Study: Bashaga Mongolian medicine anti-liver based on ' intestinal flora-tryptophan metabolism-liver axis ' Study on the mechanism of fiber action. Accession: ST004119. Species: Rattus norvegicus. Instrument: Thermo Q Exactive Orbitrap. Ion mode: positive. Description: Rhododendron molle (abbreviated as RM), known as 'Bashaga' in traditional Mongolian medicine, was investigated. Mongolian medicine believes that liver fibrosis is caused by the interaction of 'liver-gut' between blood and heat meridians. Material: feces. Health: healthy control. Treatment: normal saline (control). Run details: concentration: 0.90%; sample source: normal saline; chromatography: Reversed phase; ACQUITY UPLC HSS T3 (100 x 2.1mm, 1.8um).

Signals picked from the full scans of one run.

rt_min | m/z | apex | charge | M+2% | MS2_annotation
9.49 | 293.2477 | 2.5e6 | - | - |
9.53 | 556.4422 | 6.7e6 | 1 | - |
9.56 | 512.4163 | 5.9e6 | 1 | - |
9.60 | 468.3899 | 3.3e6 | 1 | - |
9.60 | 569.3840 | 2.6e6 | 1 | - |
9.60 | 591.3658 | 2.6e6 | 1 | - |
9.63 | 300.2899 | 1.4e7 | 1 | - |
9.63 | 407.3160 | 7.1e6 | 1 | - | C25H43O4+
9.63 | 424.3642 | 2.7e6 | - | - |
9.63 | 570.4216 | 2.6e6 | 1 | - |
9.67 | 263.2371 | 2.5e7 | 1 | - | C18H31O+
9.67 | 337.2738 | 2.5e7 | 1 | - |
9.67 | 355.2844 | 2.4e7 | 1 | - |
9.67 | 245.2266 | 8.7e6 | 1 | - | C18H29+
9.67 | 226.6191 | 2.9e6 | - | - |
9.67 | 247.1324 | 2.4e6 | - | - |
9.71 | 526.3954 | 4.0e6 | 1 | - | C26H56NO9+
9.71 | 512.5042 | 3.2e6 | 1 | - |
9.71 | 525.3402 | 2.7e6 | 1 | - |
9.78 | 439.3574 | 8.3e7 | 1 | - |
9.78 | 421.3467 | 2.4e7 | 1 | - |
9.78 | 506.3934 | 6.6e6 | 1 | - |
9.78 | 482.3692 | 4.7e6 | 1 | - |
9.78 | 484.4114 | 3.9e6 | - | - |
9.78 | 479.3137 | 3.9e6 | 1 | - |
9.78 | 335.1517 | 2.6e6 | - | - |
9.78 | 245.1902 | 2.5e6 | - | - | C17H25O+
9.78 | 381.3155 | 2.4e6 | - | - |
9.78 | 219.1745 | 2.3e6 | - | - |
9.81 | 279.2321 | 6.0e6 | 1 | - | C18H31O2+
9.89 | 263.2372 | 2.0e7 | 1 | - | C18H31O+
9.89 | 355.2844 | 1.3e7 | 1 | - |
9.89 | 337.2738 | 9.5e6 | 1 | - |
9.89 | 313.2738 | 7.9e6 | 1 | - |
9.89 | 245.2265 | 6.0e6 | - | - | C18H29+
9.89 | 281.2477 | 5.1e6 | 1 | - | C18H33O2+
9.89 | 438.3428 | 3.8e6 | - | - |
9.89 | 226.6191 | 2.6e6 | - | - |
9.92 | 309.2425 | 5.0e6 | 1 | - |
9.96 | 331.2245 | 3.2e6 | 1 | - |
9.96 | 394.3166 | 3.0e6 | 1 | - | C20H44NO6+
9.99 | 326.3055 | 1.5e7 | 1 | - |
9.99 | 442.3080 | 2.5e6 | - | - |
9.99 | 464.2903 | 2.5e6 | - | - |
10.03 | 131.5337 | 6.9e6 | - | - |
10.07 | 294.2794 | 4.2e6 | 1 | - |
10.07 | 446.2648 | 2.8e6 | 2 | - |
10.17 | 417.3002 | 9.9e6 | 1 | - | C26H41O4+
10.21 | 256.2637 | 3.7e6 | - | - |
10.25 | 375.3260 | 5.8e6 | 1 | - |
10.25 | 393.3367 | 2.6e6 | 1 | - | C25H45O3+
10.28 | 111.0207 | 5.3e7 | 1 | 6 |
10.28 | 139.9881 | 3.5e7 | 1 | 39 |
10.28 | 112.0184 | 2.1e7 | - | - |
10.28 | 131.5338 | 1.1e7 | - | - |
10.28 | 181.0147 | 7.5e6 | 1 | 41 |
10.28 | 207.0177 | 4.2e6 | 1 | 39 |
10.28 | 156.9909 | 3.5e6 | 1 | 44 |
10.28 | 338.3419 | 3.1e6 | 1 | - | C22H43NO [M+H]+
10.32 | 423.3624 | 3.6e7 | 1 | 5 |
10.32 | 567.4049 | 9.2e6 | 1 | - | C36H55O5+
10.32 | 441.3732 | 7.3e6 | 1 | - | C30H49O2+
10.32 | 448.2952 | 6.7e6 | 1 | - |
10.32 | 132.5315 | 4.7e6 | - | - |
10.32 | 111.5224 | 4.6e6 | - | - |
10.32 | 409.3106 | 3.9e6 | 1 | - | C28H41O2+
10.32 | 426.3132 | 3.4e6 | 1 | - |
10.32 | 405.3519 | 3.0e6 | - | - |
10.32 | 585.4152 | 2.4e6 | - | - |
10.42 | 154.9904 | 1.1e7 | - | - |
10.42 | 425.3417 | 8.9e6 | 1 | - |
10.42 | 443.3524 | 8.7e6 | 1 | - | C29H47O3+
10.42 | 310.6792 | 5.2e6 | - | - |
10.42 | 311.6794 | 4.9e6 | 2 | - |
10.42 | 481.3658 | 3.4e6 | - | - |
10.46 | 131.5338 | 1.0e7 | - | - |
10.49 | 411.3624 | 1.4e7 | 1 | 5 | C29H47O+
10.49 | 393.3517 | 7.6e6 | 1 | - |
10.53 | 282.2794 | 2.5e6 | - | - |
10.57 | 357.3002 | 1.1e7 | - | - |
10.57 | 337.1674 | 9.7e6 | 1 | 40 |
10.57 | 339.2897 | 9.2e6 | 1 | - |
10.57 | 182.9855 | 6.1e6 | 1 | - |
10.57 | 527.3559 | 3.2e6 | 1 | - |
10.57 | 186.9813 | 2.8e6 | - | - |
10.57 | 169.9776 | 2.6e6 | - | - |
10.57 | 613.4443 | 2.6e6 | 1 | - |
10.57 | 263.2372 | 2.3e6 | - | - |
10.60 | 265.2529 | 5.5e6 | - | - | C18H33O+
10.60 | 521.3852 | 2.5e6 | 2 | - |
10.64 | 499.3401 | 9.4e6 | 1 | 6 |
10.64 | 459.3474 | 4.7e6 | 1 | - |
10.64 | 311.2583 | 4.5e6 | 1 | - | C19H35O3+
10.64 | 497.3607 | 4.4e6 | 1 | - |
10.64 | 499.3718 | 3.7e6 | 2 | - |
10.64 | 279.2322 | 2.5e6 | 1 | - |
10.64 | 565.4444 | 2.4e6 | - | - |
10.67 | 483.3660 | 5.5e6 | - | - |
10.67 | 501.2981 | 5.0e6 | - | - |
10.71 | 184.9859 | 6.8e6 | - | - |
10.71 | 477.3591 | 6.6e6 | 2 | - |
10.71 | 479.8366 | 4.0e6 | 2 | - |
10.71 | 621.4704 | 3.9e6 | - | - |
10.71 | 270.2794 | 2.9e6 | - | - |
10.74 | 455.3459 | 5.9e6 | 2 | - |
10.74 | 457.8233 | 4.7e6 | 1 | - |
10.74 | 892.6573 | 2.5e6 | - | - | C44H94NO16+
10.78 | 848.6308 | 4.2e6 | 1 | - | C42H90NO15+
10.78 | 283.2635 | 2.3e6 | - | - |
10.78 | 435.8104 | 2.3e6 | - | - |
10.82 | 297.2792 | 2.0e7 | 1 | - |
10.82 | 336.2899 | 1.2e7 | 1 | - | C21H38NO2+
10.82 | 804.6044 | 1.0e7 | 1 | 10 |
10.82 | 265.2529 | 6.6e6 | 1 | - | C18H34O2 [M+H-H2O]+
10.82 | 809.5594 | 3.1e6 | 1 | - |
10.85 | 760.5783 | 9.7e6 | 1 | 12 |
10.85 | 483.3818 | 4.9e6 | 1 | - |
10.85 | 575.4675 | 2.5e6 | 1 | - | C36H63O5+
10.85 | 765.5333 | 2.4e6 | 1 | - |
10.89 | 591.4600 | 1.2e7 | 1 | - |
10.89 | 716.5519 | 1.2e7 | 1 | 10 |
10.89 | 569.4781 | 9.0e6 | 1 | - |
10.89 | 102.0919 | 3.0e6 | - | - | C5H12NO+
10.89 | 562.3878 | 3.0e6 | - | - |
10.92 | 413.3417 | 3.2e6 | - | - | C28H45O2+
10.92 | 721.5074 | 2.4e6 | 1 | - |
10.96 | 672.5259 | 1.0e7 | 1 | 8 |
10.96 | 518.3619 | 2.3e6 | - | - |
10.96 | 520.8394 | 2.3e6 | - | - |
10.99 | 110.0206 | 3.0e7 | - | - |
10.99 | 628.4996 | 1.4e7 | 1 | - |
10.99 | 273.2579 | 3.7e6 | - | - | C20H33+
10.99 | 633.4543 | 3.6e6 | - | - |
10.99 | 205.0173 | 3.2e6 | - | - |
10.99 | 641.4348 | 2.6e6 | 2 | - |
10.99 | 110.5223 | 2.4e6 | - | - |
11.03 | 584.4736 | 1.1e7 | 1 | - |
11.03 | 619.4218 | 3.4e6 | 2 | - |
11.03 | 589.4284 | 2.6e6 | 1 | - |
11.03 | 313.2740 | 2.3e6 | - | - |
11.07 | 540.4476 | 6.8e6 | 1 | - | C28H62NO8+
11.07 | 597.4085 | 4.0e6 | 2 | - |
11.07 | 599.8863 | 3.8e6 | 2 | - |
11.10 | 411.3624 | 1.2e8 | 1 | 5 | C29H47O+
11.10 | 393.3518 | 2.3e7 | 1 | - |
11.10 | 328.3212 | 7.3e6 | 1 | - |
11.10 | 615.4597 | 7.1e6 | 1 | - |
11.10 | 217.1954 | 6.3e6 | 1 | - | C16H25+
11.10 | 189.1640 | 5.9e6 | - | - | C14H21+
11.10 | 575.3957 | 5.6e6 | 2 | - |
11.10 | 496.4213 | 4.9e6 | 1 | - |
11.10 | 613.4443 | 4.6e6 | 1 | - |
11.10 | 577.8734 | 4.5e6 | 2 | - |
11.10 | 501.3764 | 3.1e6 | - | - |
11.10 | 177.1640 | 3.0e6 | - | - |
11.10 | 193.1590 | 3.0e6 | - | - |
11.10 | 203.1797 | 2.8e6 | - | - |
11.10 | 798.5569 | 2.6e6 | - | - |
11.14 | 111.0207 | 2.3e7 | - | - |
11.14 | 468.3216 | 9.9e6 | 1 | 5 |
11.14 | 553.3826 | 7.3e6 | 2 | - |
11.14 | 446.3393 | 6.4e6 | 1 | - |
11.14 | 555.8602 | 5.5e6 | 2 | - |
11.14 | 452.3948 | 2.6e6 | - | - |
11.17 | 531.3694 | 6.7e6 | - | - |
11.17 | 533.8472 | 5.6e6 | - | - |
11.17 | 308.2950 | 4.2e6 | 1 | - |
11.17 | 511.8341 | 4.0e6 | 2 | - |
11.17 | 509.3565 | 2.5e6 | 2 | - |
11.24 | 485.3607 | 1.3e7 | 1 | 5 |
11.24 | 912.6257 | 7.0e6 | 1 | 17 |
11.24 | 917.5809 | 5.1e6 | 1 | - |
11.24 | 956.6517 | 4.5e6 | 1 | - |
11.24 | 961.6074 | 3.4e6 | 1 | - |
11.28 | 868.5994 | 6.6e6 | 1 | - |
11.28 | 873.5546 | 5.1e6 | 1 | 12 |
11.28 | 533.3851 | 2.8e6 | - | - |
11.28 | 535.8629 | 2.4e6 | - | - |
11.31 | 111.0207 | 2.0e7 | - | - |
11.31 | 824.5732 | 5.9e6 | 1 | - |
11.31 | 829.5288 | 5.5e6 | 1 | - |
11.31 | 785.5020 | 4.8e6 | 1 | - |
11.31 | 780.5465 | 4.3e6 | 1 | - |
11.35 | 112.0184 | 8.4e6 | - | - |
11.35 | 741.4756 | 2.7e6 | - | - |
11.35 | 403.3574 | 2.3e6 | - | - |
11.38 | 409.3467 | 6.4e7 | 1 | 5 | C29H45O+
11.38 | 427.3574 | 6.4e7 | 1 | 5 | C29H47O2+
11.38 | 245.1902 | 5.5e6 | 1 | - | C17H25O+
11.38 | 338.3419 | 4.6e6 | 1 | - | C22H43NO [M+H]+
11.38 | 313.2526 | 2.4e6 | - | - | C22H33O+
11.38 | 445.3679 | 2.4e6 | 1 | - | C29H49O3+
11.38 | 391.3358 | 2.3e6 | - | - |
11.42 | 406.3295 | 7.3e6 | 1 | - |
11.42 | 872.6301 | 3.7e6 | 1 | - |
11.46 | 828.6041 | 5.4e6 | 1 | - |
11.49 | 784.5779 | 4.8e6 | 1 | - |
11.53 | 740.5518 | 5.3e6 | 1 | - |
11.56 | 696.5253 | 4.6e6 | - | - |
11.60 | 112.0184 | 6.2e6 | - | - |
11.60 | 652.4992 | 3.0e6 | 1 | - |
11.60 | 608.4730 | 2.6e6 | - | - |
11.64 | 564.4474 | 2.8e6 | - | - |
11.64 | 481.3504 | 2.7e6 | - | - |
11.64 | 525.3767 | 2.7e6 | - | - |
11.67 | 617.4755 | 5.1e6 | 1 | - |
11.67 | 437.3243 | 3.4e6 | 1 | 13 |
11.67 | 279.2321 | 3.0e6 | 1 | - | C18H31O2+
11.71 | 459.3473 | 1.4e7 | 1 | - | C29H47O4+
11.74 | 112.0184 | 7.7e6 | - | - |
11.78 | 425.3781 | 3.4e6 | 1 | - | C30H49O+
11.81 | 433.2851 | 2.9e7 | 1 | - |
11.85 | 432.2778 | 6.2e6 | - | - |
11.85 | 417.2543 | 3.2e6 | - | - |
11.89 | 409.3469 | 4.2e6 | 1 | - | C29H45O+
11.92 | 131.5337 | 6.2e6 | - | - |
11.96 | 284.2949 | 3.7e7 | 1 | - |
11.96 | 465.3707 | 6.1e6 | 1 | - |
11.96 | 411.3625 | 4.6e6 | 1 | - | C29H47O+
11.99 | 407.3675 | 8.2e6 | 1 | - | C30H47+
11.99 | 425.3417 | 2.8e6 | - | - | C29H45O2+
12.10 | 107.9673 | 3.2e6 | - | - |
12.13 | 131.5337 | 7.5e6 | - | - |
12.13 | 310.3106 | 2.3e6 | 1 | - |
12.21 | 201.9758 | 3.5e6 | - | - |
12.21 | 102.0919 | 3.0e6 | - | - | C5H12NO+
12.35 | 112.0184 | 1.1e7 | - | - |
12.39 | 463.3551 | 2.7e6 | - | - |
12.39 | 423.3624 | 2.4e6 | 1 | - |
12.46 | 427.3573 | 1.5e7 | 1 | - | C29H47O2+
12.46 | 605.4753 | 7.1e6 | 1 | - |
12.46 | 446.3739 | 6.8e6 | 1 | - |
12.46 | 583.4933 | 4.1e6 | - | - |
12.46 | 468.3577 | 4.0e6 | 1 | - |
12.46 | 165.0913 | 2.5e6 | - | - |
12.49 | 111.0207 | 3.0e7 | - | - |
12.56 | 107.9673 | 3.6e6 | - | - |
12.60 | 445.3680 | 1.2e7 | - | - | C29H49O3+
12.60 | 112.0184 | 8.5e6 | - | - |
12.60 | 110.0205 | 2.5e6 | - | - |
12.64 | 200.2279 | 2.8e6 | - | - |
12.71 | 393.2977 | 1.8e7 | 1 | 4 |
12.71 | 415.3573 | 3.1e6 | 1 | - |
12.71 | 371.3159 | 2.6e6 | - | - | Di(2-ethylhexyl) adipate, C22H42O4 [M+H]+
12.74 | 437.3393 | 2.7e6 | 1 | - |
12.81 | 112.0184 | 4.1e6 | - | - |
12.85 | 425.3780 | 3.3e6 | 1 | - | C30H49O+
